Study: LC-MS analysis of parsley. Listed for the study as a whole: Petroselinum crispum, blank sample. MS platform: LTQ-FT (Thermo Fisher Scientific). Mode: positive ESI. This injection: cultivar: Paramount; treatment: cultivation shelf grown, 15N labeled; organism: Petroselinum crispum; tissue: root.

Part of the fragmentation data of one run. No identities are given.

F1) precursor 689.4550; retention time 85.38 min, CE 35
**Dominant (>50%)** 495.5019
**Major (20-50%)** 345.3900, 361.2236, 496.5184, 672.0330, 672.7327
**Minor (5-20%)** 487.2389, 568.3863, 586.7022, 657.9943

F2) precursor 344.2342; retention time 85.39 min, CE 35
**Dominant (>50%)** 285.2682
**Major (20-50%)** 187.1051, 245.1209, 327.3036
**Minor (5-20%)** 201.1191, 207.1645, 244.1630, 247.1528, 273.2219, 284.2520

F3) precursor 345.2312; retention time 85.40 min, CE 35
**Dominant (>50%)** 285.2142
**Major (20-50%)** 187.1296, 207.1597, 245.0616, 327.2677
**Minor (5-20%)** 195.1622, 201.1860, 243.1427, 247.1820, 273.2723

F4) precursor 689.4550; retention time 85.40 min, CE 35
**Dominant (>50%)** 495.4758
**Major (20-50%)** 658.0954, 671.4849
**Minor (5-20%)** 345.2903, 361.2927, 441.2440, 533.6015, 589.6514, 597.6872, 647.7156

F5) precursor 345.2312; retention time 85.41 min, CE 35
**Dominant (>50%)** 285.2360
**Major (20-50%)** 187.0503, 207.0899, 245.1180, 247.1376, 286.3148, 327.2974
**Minor (5-20%)** 201.1903, 246.1904, 328.3141

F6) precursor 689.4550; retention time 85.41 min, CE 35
**Dominant (>50%)** 495.5052, 496.5152, 671.6671
**Major (20-50%)** 361.3844, 644.6988, 647.9789, 672.5660, 673.7303
**Minor (5-20%)** 646.3145, 676.8931

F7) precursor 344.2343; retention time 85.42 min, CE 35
**Dominant (>50%)** 285.2774
**Major (20-50%)** 187.0778, 207.2172, 245.1096, 284.3184, 327.2790
**Minor (5-20%)** 173.0647, 244.1615, 247.2290, 273.2450

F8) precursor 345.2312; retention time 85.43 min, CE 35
**Dominant (>50%)** 285.2099
**Major (20-50%)** 187.0621, 207.1751, 245.0822, 327.2529
**Minor (5-20%)** 173.0199, 201.1721, 235.1248, 247.2164, 273.1422

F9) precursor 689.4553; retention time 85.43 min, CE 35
**Dominant (>50%)** 495.6007
**Major (20-50%)** 345.2950, 517.0233, 656.9064, 671.7280
**Minor (5-20%)** 631.6675, 644.6892, 661.3305, 671.0577, 672.7729

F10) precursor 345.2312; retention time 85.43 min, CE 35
**Dominant (>50%)** 285.2062
**Major (20-50%)** 187.1120, 207.0998, 245.1073, 247.1638, 286.2549, 327.2602
**Minor (5-20%)** 201.1330, 246.1292, 273.3275

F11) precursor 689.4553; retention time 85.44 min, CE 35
**Dominant (>50%)** 495.4531, 672.5417
**Major (20-50%)** 493.3327, 496.5468, 518.4664, 671.3464
**Minor (5-20%)** 345.2546, 346.3124, 630.2811, 645.5768

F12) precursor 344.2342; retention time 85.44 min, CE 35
**Dominant (>50%)** 285.3194
**Major (20-50%)** 187.1336, 245.1313, 327.4035
**Minor (5-20%)** 201.1755, 207.1388, 246.1115, 247.2030, 273.2518, 284.2583

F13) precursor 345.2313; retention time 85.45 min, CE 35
**Dominant (>50%)** 285.2207
**Major (20-50%)** 187.0603, 207.1240, 245.1021, 327.2860
**Minor (5-20%)** 195.0927, 201.1705, 235.1261, 247.1788, 273.2581

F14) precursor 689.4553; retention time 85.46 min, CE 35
**Dominant (>50%)** 495.4933
**Major (20-50%)** 315.0538, 345.3715, 670.8074, 671.5234
**Minor (5-20%)** 493.3672, 585.4490, 630.5641, 635.6525, 653.0344

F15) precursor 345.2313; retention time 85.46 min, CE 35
**Dominant (>50%)** 285.2247
**Major (20-50%)** 187.0479, 207.1205, 245.1645, 286.3269, 327.3055
**Minor (5-20%)** 173.0192, 201.1070, 246.2684, 247.1383

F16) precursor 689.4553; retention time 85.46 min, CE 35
**Dominant (>50%)** 496.4232, 672.5765
**Major (20-50%)** 361.3163, 616.4922, 671.9321
**Minor (5-20%)** 346.3987, 587.3226, 606.5858, 631.6674, 633.1182

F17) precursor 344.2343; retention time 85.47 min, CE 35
**Dominant (>50%)** 285.2743
**Major (20-50%)** 187.1377, 245.1430, 284.2588, 327.3686
**Minor (5-20%)** 173.0561, 207.0822, 246.1488, 247.2274, 326.2395

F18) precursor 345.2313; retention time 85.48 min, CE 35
**Dominant (>50%)** 285.1906
**Major (20-50%)** 187.0614, 207.0491, 245.1428, 327.2666
**Minor (5-20%)** 173.1086, 195.0920, 201.0697, 247.1940, 273.2645

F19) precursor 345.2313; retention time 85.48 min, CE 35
**Dominant (>50%)** 285.2408
**Major (20-50%)** 187.1106, 207.0479, 245.1887, 247.1491, 286.2967, 327.2946
**Minor (5-20%)** 201.1477, 246.1941, 273.2738

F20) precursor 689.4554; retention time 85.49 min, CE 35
**Dominant (>50%)** 495.4575, 670.8812, 671.6835
**Major (20-50%)** 273.1058, 345.3489, 411.4561, 477.6581, 615.3510, 629.6836, 653.2335

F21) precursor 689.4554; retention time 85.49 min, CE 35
**Dominant (>50%)** 496.3103, 672.6155
**Major (20-50%)** 471.6525, 495.2560, 631.6526, 644.3726, 671.6268
**Minor (5-20%)** 515.2110, 602.4100, 668.3273

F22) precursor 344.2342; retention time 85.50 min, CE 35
**Dominant (>50%)** 285.2972
**Major (20-50%)** 187.0683, 245.1127, 247.1298, 284.2103, 327.2980
**Minor (5-20%)** 173.0908, 201.1597, 206.1751, 207.1632

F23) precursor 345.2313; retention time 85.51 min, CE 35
**Dominant (>50%)** 285.1714
**Major (20-50%)** 187.0388, 207.1361, 245.1373, 327.3448
**Minor (5-20%)** 173.0588, 195.1171, 201.1533, 247.2397, 299.3227

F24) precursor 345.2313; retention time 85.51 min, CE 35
**Dominant (>50%)** 285.2533
**Major (20-50%)** 187.0741, 207.0717, 245.0653, 286.2416, 327.2979
**Minor (5-20%)** 201.1214, 246.1388, 247.1640, 273.1942

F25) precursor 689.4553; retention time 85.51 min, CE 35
**Dominant (>50%)** 670.6017, 671.6301
**Major (20-50%)** 345.4166, 495.4472, 573.7408, 589.3882, 601.4747, 645.6298, 653.3506, 656.7980

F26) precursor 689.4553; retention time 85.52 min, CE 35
**Dominant (>50%)** 495.5370, 671.5784, 672.7815
**Major (20-50%)** 496.5496, 529.6680, 658.3730
**Minor (5-20%)** 361.2662, 437.5184, 615.7810, 661.6185

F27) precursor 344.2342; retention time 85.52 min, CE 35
**Dominant (>50%)** 285.2692
**Major (20-50%)** 187.0595, 207.0725, 245.1382, 284.2551, 327.3848
**Minor (5-20%)** 244.2259, 246.1730, 247.2372, 326.3757

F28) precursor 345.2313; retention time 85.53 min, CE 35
**Dominant (>50%)** 285.2224
**Major (20-50%)** 187.0714, 207.0641, 245.0724, 327.3036
**Minor (5-20%)** 201.1069, 235.2002, 246.1458, 247.1730, 273.2866

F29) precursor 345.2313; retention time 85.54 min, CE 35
**Dominant (>50%)** 285.2023
**Major (20-50%)** 187.0707, 207.1143, 245.1024, 247.1364, 286.2725, 327.3085
**Minor (5-20%)** 195.1195, 201.1814, 246.1645

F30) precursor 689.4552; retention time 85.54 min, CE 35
**Dominant (>50%)** 671.5107
**Major (20-50%)** 495.5118, 517.6236, 569.5567, 589.4572, 640.1014, 656.7792, 670.8129
**Minor (5-20%)** 629.7742, 644.2917

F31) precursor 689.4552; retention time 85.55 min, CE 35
**Dominant (>50%)** 671.6352, 672.6538
**Major (20-50%)** 495.6567, 568.9304, 576.7908, 615.6395
**Minor (5-20%)** 430.6725, 467.3812, 630.3976, 633.5755

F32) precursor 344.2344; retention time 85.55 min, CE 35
**Dominant (>50%)** 285.2896
**Major (20-50%)** 187.0442, 245.1541, 284.3051, 327.2970
**Minor (5-20%)** 207.1321, 244.1862, 247.1823, 273.3032, 326.2871

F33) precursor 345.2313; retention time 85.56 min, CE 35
**Dominant (>50%)** 285.2506
**Major (20-50%)** 187.0582, 207.0725, 245.1902, 327.2858
**Minor (5-20%)** 173.0923, 201.2500, 229.1819, 235.1985, 247.1911

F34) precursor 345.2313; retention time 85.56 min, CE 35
**Dominant (>50%)** 285.2427
**Major (20-50%)** 187.0455, 207.0995, 245.0728, 247.1519, 286.2549, 327.3233
**Minor (5-20%)** 201.0864, 246.1640, 328.3658

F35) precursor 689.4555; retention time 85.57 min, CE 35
**Dominant (>50%)** 671.4908
**Major (20-50%)** 615.5089, 627.4323, 657.3770, 670.6646
**Minor (5-20%)** 263.2455, 495.7797, 515.5311, 589.8345, 651.0786

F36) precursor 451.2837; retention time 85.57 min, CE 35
**Dominant (>50%)** 395.2918, 433.3822
**Major (20-50%)** 381.3489
**Minor (5-20%)** 283.2692, 353.3032, 380.3534, 402.4638, 419.3990, 420.4038, 423.5196

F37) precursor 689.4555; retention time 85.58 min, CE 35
**Dominant (>50%)** 671.5313, 672.5891
**Major (20-50%)** 467.1639, 468.4158, 486.4966, 502.2296, 529.3531, 644.3808, 645.9420, 658.7628

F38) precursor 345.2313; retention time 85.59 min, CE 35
**Dominant (>50%)** 285.2314
**Major (20-50%)** 187.1165, 207.2233, 245.1510, 247.1609, 327.2434
**Minor (5-20%)** 173.0366, 195.1290, 201.0546, 235.1682

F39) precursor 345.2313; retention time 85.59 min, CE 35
**Dominant (>50%)** 285.2290
**Major (20-50%)** 187.0307, 207.1283, 245.1763, 247.1505, 286.2253, 327.2803
**Minor (5-20%)** 173.0796, 201.1053, 246.1906

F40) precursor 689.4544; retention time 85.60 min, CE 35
**Dominant (>50%)** 671.4521
**Major (20-50%)** 631.5834, 645.5270, 657.4526
**Minor (5-20%)** 343.3355, 587.4470, 615.5179, 630.8134, 643.7280, 653.5532

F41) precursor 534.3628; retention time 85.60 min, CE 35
**Dominant (>50%)** 499.4302, 515.7739
**Major (20-50%)** 355.3074, 433.4657, 434.4466, 516.7217
**Minor (5-20%)** 337.3719, 362.3486, 487.8271, 503.4244

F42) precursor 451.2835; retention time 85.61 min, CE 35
**Dominant (>50%)** 381.3584, 395.3371, 433.4157
**Minor (5-20%)** 321.2517, 379.4287, 380.3358, 419.4068, 420.3673, 423.4966, 432.7301

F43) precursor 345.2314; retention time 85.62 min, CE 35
**Dominant (>50%)** 285.2240
**Major (20-50%)** 187.1113, 207.1611, 245.1512, 247.2264, 327.2740
**Minor (5-20%)** 173.0702, 201.1330, 235.1265, 273.2354

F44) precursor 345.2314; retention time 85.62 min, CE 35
**Dominant (>50%)** 285.2066
**Major (20-50%)** 187.1122, 207.0887, 245.0929, 247.1950, 286.2532, 327.2820
**Minor (5-20%)** 173.0769, 201.0930, 246.1597

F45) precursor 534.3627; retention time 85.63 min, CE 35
**Dominant (>50%)** 433.3766, 499.3896, 516.3874
**Major (20-50%)** 355.2531, 434.3386, 515.3600
**Minor (5-20%)** 337.1467, 488.3487, 506.4169, 517.0301

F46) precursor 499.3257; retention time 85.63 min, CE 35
**Dominant (>50%)** 337.3128
**Major (20-50%)** 445.4911, 463.4544, 481.4885
**Minor (5-20%)** 245.2172, 263.1960, 335.3523, 353.3784, 371.3145, 407.3896

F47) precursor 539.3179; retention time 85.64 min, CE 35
**Dominant (>50%)** 203.1020, 259.1345, 503.5609, 521.5046
**Major (20-50%)** 409.2198, 495.5906
**Minor (5-20%)** 327.3882, 493.3945, 494.9072, 520.5912

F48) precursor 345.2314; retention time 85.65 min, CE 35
**Dominant (>50%)** 285.2239
**Major (20-50%)** 187.0715, 207.0939, 245.1345, 247.1352, 327.3226
**Minor (5-20%)** 173.1153, 201.2019, 229.1635, 273.2424

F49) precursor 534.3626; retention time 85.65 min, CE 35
**Dominant (>50%)** 433.3552, 499.3260
**Major (20-50%)** 355.2969, 434.3527, 515.4664, 516.3619
**Minor (5-20%)** 337.3667, 473.8953, 491.2764, 517.1400

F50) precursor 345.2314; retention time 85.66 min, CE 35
**Dominant (>50%)** 285.2130
**Major (20-50%)** 187.0985, 207.0656, 245.0902, 247.1418, 286.2312, 327.2569
**Minor (5-20%)** 201.1106, 246.1444, 273.1998

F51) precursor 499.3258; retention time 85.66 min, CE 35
**Dominant (>50%)** 445.3838, 463.4276, 481.3936
**Major (20-50%)** 245.2741, 263.2980, 353.3276, 371.3123
**Minor (5-20%)** 335.3713, 389.4015, 407.3880

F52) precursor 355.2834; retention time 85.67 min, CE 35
**Dominant (>50%)** 263.2706, 337.3374
**Major (20-50%)** 245.2253
**Minor (5-20%)** 265.2933, 281.2682, 313.2866, 314.0021, 336.3475
**Trace (<5%)** 175.1810, 331.2623

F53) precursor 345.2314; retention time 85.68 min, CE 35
**Dominant (>50%)** 285.2098
**Major (20-50%)** 187.0283, 207.1063, 245.1174, 247.1550, 327.3177
**Minor (5-20%)** 201.1346, 229.1842, 235.2100, 273.1983

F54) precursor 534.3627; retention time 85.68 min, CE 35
**Dominant (>50%)** 499.3981
**Major (20-50%)** 355.3409, 433.3113, 434.3622, 516.6020
**Minor (5-20%)** 296.7493, 337.4040, 435.4407, 473.2241, 515.4296

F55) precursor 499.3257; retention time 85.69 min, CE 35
**Dominant (>50%)** 337.3260
**Major (20-50%)** 445.5112, 463.4540, 481.4807
**Minor (5-20%)** 245.2230, 263.2942, 335.3738, 353.4057, 371.4137, 389.3920

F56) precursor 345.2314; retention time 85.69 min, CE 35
**Dominant (>50%)** 285.2212
**Major (20-50%)** 187.1619, 207.0645, 245.0841, 247.1246, 286.3276, 327.3022
**Minor (5-20%)** 201.0739, 246.2014, 273.2255

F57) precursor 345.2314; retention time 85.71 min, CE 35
**Dominant (>50%)** 285.2093
**Major (20-50%)** 187.1107, 207.1654, 245.1435, 247.1476, 327.2384
**Minor (5-20%)** 172.9900, 201.1560, 229.1648, 273.2211

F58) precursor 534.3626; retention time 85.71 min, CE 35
**Dominant (>50%)** 433.3894, 499.3098, 516.6953
**Major (20-50%)** 355.3162, 434.4225
**Minor (5-20%)** 245.1892, 263.1751, 337.3771, 487.7117, 505.5704

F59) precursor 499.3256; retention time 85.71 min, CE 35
**Dominant (>50%)** 337.3655
**Major (20-50%)** 445.4993, 463.4819, 481.3549
**Minor (5-20%)** 305.3490, 317.3295, 335.3300, 353.3627, 371.3656, 407.4088

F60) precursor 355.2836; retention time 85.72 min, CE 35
**Dominant (>50%)** 263.2039, 337.3286
**Major (20-50%)** 245.2270
**Minor (5-20%)** 247.2307, 281.1965, 326.3561, 336.2680
**Trace (<5%)** 165.1498, 313.2529, 314.0463

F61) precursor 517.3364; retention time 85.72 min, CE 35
**Dominant (>50%)** 499.3021
**Minor (5-20%)** 357.2111, 427.6599, 443.5009, 445.3547, 453.4930, 459.3489, 473.4942, 481.3267, 500.3621

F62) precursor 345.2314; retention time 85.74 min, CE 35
**Dominant (>50%)** 285.2448
**Major (20-50%)** 187.0991, 245.1453, 247.1922, 327.2860
**Minor (5-20%)** 173.1270, 201.2016, 207.1589, 229.1885, 273.2400

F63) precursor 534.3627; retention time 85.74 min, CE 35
**Dominant (>50%)** 433.3698, 499.4481, 516.8152
**Major (20-50%)** 355.4092, 434.4525
**Minor (5-20%)** 263.3140, 402.4119, 498.6927, 515.4522, 516.1274

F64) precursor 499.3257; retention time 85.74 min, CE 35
**Dominant (>50%)** 337.3452
**Major (20-50%)** 445.3877, 463.4669, 481.4669
**Minor (5-20%)** 245.3073, 317.3363, 335.3526, 353.2963, 371.4078, 389.3346

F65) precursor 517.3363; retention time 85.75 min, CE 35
**Dominant (>50%)** 499.3196
**Minor (5-20%)** 323.2892, 387.4124, 455.4533, 457.3437, 459.4313, 475.4990, 481.4102, 485.0291
**Trace (<5%)** 397.3454

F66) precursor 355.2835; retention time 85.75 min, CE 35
**Dominant (>50%)** 245.2751, 263.2346, 337.3739
**Minor (5-20%)** 265.2614, 281.1560, 314.0155
**Trace (<5%)** 135.0809, 149.1057, 175.1050, 313.2177

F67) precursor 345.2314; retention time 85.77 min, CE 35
**Dominant (>50%)** 285.2171
**Major (20-50%)** 187.0460, 207.0431, 245.1426, 247.1418, 327.2896
**Minor (5-20%)** 173.0946, 201.1301, 246.1623, 273.2318

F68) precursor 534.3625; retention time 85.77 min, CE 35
**Dominant (>50%)** 433.3616, 499.4023
**Major (20-50%)** 355.2704, 434.4083, 516.6038
**Minor (5-20%)** 263.2191, 343.3290, 402.3879, 515.4481, 517.3831

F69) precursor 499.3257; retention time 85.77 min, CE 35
**Dominant (>50%)** 337.3587
**Major (20-50%)** 445.4852, 463.4747, 481.4821
**Minor (5-20%)** 245.2940, 317.3836, 353.3984, 371.3911, 389.3191, 407.4276

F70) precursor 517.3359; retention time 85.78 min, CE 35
**Dominant (>50%)** 499.4351
**Major (20-50%)** 498.8302
**Minor (5-20%)** 253.2217, 311.1490, 407.2364, 429.3453, 443.3874, 457.1923, 481.3593, 485.3751

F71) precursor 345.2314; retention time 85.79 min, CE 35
**Dominant (>50%)** 285.2187
**Major (20-50%)** 187.0204, 207.0656, 245.0724, 247.2503, 327.3688
**Minor (5-20%)** 173.1223, 201.0635, 246.2192, 273.2637

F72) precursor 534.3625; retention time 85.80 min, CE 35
**Dominant (>50%)** 499.3430
**Major (20-50%)** 355.2443, 433.4160, 434.4545, 516.6956
**Minor (5-20%)** 263.2706, 515.6554
**Trace (<5%)** 343.4068, 490.9079, 504.5546

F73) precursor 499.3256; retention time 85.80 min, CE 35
**Dominant (>50%)** 337.4061
**Major (20-50%)** 445.4040, 463.5023, 481.3737
**Minor (5-20%)** 263.2819, 335.3083, 353.2772, 371.4286, 389.4773, 407.3678

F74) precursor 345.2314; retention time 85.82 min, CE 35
**Dominant (>50%)** 285.2423
**Major (20-50%)** 187.0450, 207.1105, 245.1913, 247.1656, 327.3653
**Minor (5-20%)** 173.0505, 201.2048, 229.2018, 273.2566

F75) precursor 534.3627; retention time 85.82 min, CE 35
**Dominant (>50%)** 433.3806, 499.3095
**Major (20-50%)** 355.3948, 434.3525, 516.6836
**Minor (5-20%)** 337.3631, 343.3362, 354.7516, 402.3226, 515.5193

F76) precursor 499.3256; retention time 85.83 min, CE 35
**Dominant (>50%)** 371.3749, 445.4010, 463.4877, 481.4143
**Major (20-50%)** 245.3013, 335.2133, 353.3787
**Minor (5-20%)** 389.4283, 407.3241, 427.4473

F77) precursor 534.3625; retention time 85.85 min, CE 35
**Dominant (>50%)** 355.2662, 433.3435, 499.3779
**Major (20-50%)** 434.3503, 516.7423
**Minor (5-20%)** 245.2748, 263.1665, 337.3400, 403.4026, 515.4647

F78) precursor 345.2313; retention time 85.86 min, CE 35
**Dominant (>50%)** 285.2311
**Major (20-50%)** 187.0293, 207.0822, 245.1409, 247.1417, 327.3826
**Minor (5-20%)** 173.0345, 201.1320, 229.1609, 273.2847

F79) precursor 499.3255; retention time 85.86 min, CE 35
**Dominant (>50%)** 337.3038
**Major (20-50%)** 445.4750, 463.4800, 481.4013
**Minor (5-20%)** 245.1736, 263.3053, 335.2981, 353.2839, 371.3934, 389.4715

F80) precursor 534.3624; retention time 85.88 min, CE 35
**Dominant (>50%)** 433.4220, 499.2953
**Major (20-50%)** 355.3291, 434.4459, 516.5340
**Minor (5-20%)** 263.2176, 337.4160, 343.3018, 515.3904, 517.2728

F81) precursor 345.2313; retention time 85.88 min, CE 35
**Dominant (>50%)** 285.2101
**Major (20-50%)** 187.0231, 207.1350, 245.1545, 247.2058, 327.2028
**Minor (5-20%)** 173.0817, 201.1572, 229.1079, 273.1985

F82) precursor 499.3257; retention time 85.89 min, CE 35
**Dominant (>50%)** 337.3580
**Major (20-50%)** 445.3920, 463.4776, 481.3417
**Minor (5-20%)** 263.3305, 347.3328, 353.3107, 371.3663, 389.4302, 427.3871

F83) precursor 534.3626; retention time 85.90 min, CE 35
**Dominant (>50%)** 433.3888, 499.3383
**Major (20-50%)** 355.2181, 434.3469, 516.7997
**Minor (5-20%)** 337.2766, 401.4107, 488.7952, 515.4352, 516.1732

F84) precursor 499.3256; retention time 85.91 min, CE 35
**Dominant (>50%)** 337.3832
**Major (20-50%)** 445.4119, 463.3705, 481.3368
**Minor (5-20%)** 245.2477, 305.2682, 353.4062, 371.4368, 389.4404, 407.3873

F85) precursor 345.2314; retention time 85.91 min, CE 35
**Dominant (>50%)** 285.2030
**Major (20-50%)** 187.0310, 245.0616, 247.1450
**Minor (5-20%)** 173.0640, 201.1509, 207.0808, 229.1367, 246.1555, 273.2202

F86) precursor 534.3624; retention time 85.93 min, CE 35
**Dominant (>50%)** 499.4377
**Major (20-50%)** 355.2312, 433.3732, 434.4501, 516.4741
**Minor (5-20%)** 197.8748, 263.2839, 337.3002, 515.5657, 517.1856

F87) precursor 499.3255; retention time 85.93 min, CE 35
**Dominant (>50%)** 445.4123, 463.4722, 481.4756
**Major (20-50%)** 245.2947, 353.3344, 371.3898, 389.3713
**Minor (5-20%)** 329.3636, 335.4158, 407.4424

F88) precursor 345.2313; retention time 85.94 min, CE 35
**Dominant (>50%)** 285.2356
**Major (20-50%)** 187.0712, 207.2119, 245.1078, 247.1856, 327.3351
**Minor (5-20%)** 173.0979, 201.1486, 246.1667, 273.2698

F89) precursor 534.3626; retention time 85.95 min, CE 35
**Dominant (>50%)** 355.1339, 433.3642, 499.3194, 516.6588
**Major (20-50%)** 434.4702, 515.4026
**Minor (5-20%)** 245.2072, 343.3299, 432.5057, 525.4656

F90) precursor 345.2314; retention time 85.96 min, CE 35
**Dominant (>50%)** 285.2162
**Major (20-50%)** 187.0883, 207.1793, 245.1464, 247.2045
**Minor (5-20%)** 173.1261, 201.1486, 246.1475, 273.2511, 309.2987

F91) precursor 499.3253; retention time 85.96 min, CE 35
**Dominant (>50%)** 337.3681
**Major (20-50%)** 445.4421, 463.3559, 481.4164
**Minor (5-20%)** 245.2101, 263.3051, 317.3136, 371.4482, 389.4547, 407.3261

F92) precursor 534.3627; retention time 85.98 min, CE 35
**Dominant (>50%)** 499.3093
**Major (20-50%)** 355.0653, 433.3790, 515.6002, 516.6728
**Minor (5-20%)** 263.2654, 393.3959, 434.4279, 475.5507, 517.3786

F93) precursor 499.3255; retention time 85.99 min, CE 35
**Dominant (>50%)** 337.3244
**Major (20-50%)** 445.4597, 463.3852, 481.4591
**Minor (5-20%)** 245.2364, 263.3185, 315.1288, 353.4311, 371.3634, 407.4220

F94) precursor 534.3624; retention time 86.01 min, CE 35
**Dominant (>50%)** 355.1480, 433.4028, 499.2744, 516.7280
**Major (20-50%)** 434.4894
**Minor (5-20%)** 459.2340, 460.1877, 489.5601, 503.9747, 515.4682

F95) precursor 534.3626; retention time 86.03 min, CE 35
**Dominant (>50%)** 499.3103, 516.5771
**Major (20-50%)** 355.1479, 433.3689, 434.4862, 515.5453
**Minor (5-20%)** 384.2740, 466.1773, 488.8729, 517.4255

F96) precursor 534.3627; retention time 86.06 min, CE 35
**Dominant (>50%)** 355.2601, 434.4324, 499.3892, 516.4869
**Major (20-50%)** 433.3783, 515.6214, 517.1771
**Minor (5-20%)** 337.3824, 475.9834, 492.1489

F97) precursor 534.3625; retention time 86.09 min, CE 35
**Dominant (>50%)** 355.1620, 433.3042, 434.2933, 499.4759, 515.4891, 516.5854
**Major (20-50%)** 384.0164
**Minor (5-20%)** 198.1296, 461.3857, 473.4216

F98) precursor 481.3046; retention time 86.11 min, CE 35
**Dominant (>50%)** 339.3546, 463.3536
**Major (20-50%)** 462.7070
**Minor (5-20%)** 419.2227
**Trace (<5%)** 265.2231, 335.3170, 415.7820, 435.1769, 447.7289, 453.4433

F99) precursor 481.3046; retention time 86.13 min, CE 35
**Dominant (>50%)** 463.2080
**Minor (5-20%)** 419.3170
**Trace (<5%)** 309.3216, 435.3461, 437.4346, 446.9804

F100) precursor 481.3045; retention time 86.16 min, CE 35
**Dominant (>50%)** 339.3603, 463.2287
**Minor (5-20%)** 419.2081
**Trace (<5%)** 309.2747, 435.4011
